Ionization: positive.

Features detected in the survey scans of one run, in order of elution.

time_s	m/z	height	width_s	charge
252	587.798	5.6e4	3	-
252	594.096	5.3e4	2	-
252	681.762	5.3e4	2	3
252	586.945	4.8e4	2	-
252	588.503	4.6e4	2	-
252	588.075	4.6e4	2	-
252	588.940	4.5e4	2	-
252	587.945	4.1e4	2	-
252	683.416	3.9e4	2	-
252	587.367	3.9e4	2	-
252	588.790	3.8e4	2	-
252	689.268	3.8e4	2	3
252	585.212	3.7e4	1	-
252	815.300	3.2e4	2	-
252	584.940	3.2e4	2	-
252	679.099	3.1e4	2	-
252	681.927	3.0e4	2	3
252	824.301	3.0e4	2	-
252	815.497	3.0e4	2	-
252	596.951	3.0e4	2	-
252	814.307	2.8e4	2	-
252	824.502	2.7e4	2	-
252	815.696	2.4e4	2	-
252	806.292	2.4e4	1	-
252	679.580	2.4e4	1	-
252	586.653	2.3e4	2	-
252	816.292	2.3e4	1	-
252	690.422	2.2e4	2	3
252	689.451	2.1e4	1	-
252	591.093	2.0e4	2	-
252	691.245	1.8e4	2	-
253	600.096	7.3e4	2	-
253	600.232	6.9e4	2	-
253	594.793	6.3e4	2	-
253	689.923	5.7e4	2	1
253	600.937	5.7e4	2	-
253	593.657	5.3e4	2	-
253	593.094	4.8e4	2	-
253	689.104	4.6e4	2	2
253	690.592	4.3e4	2	-
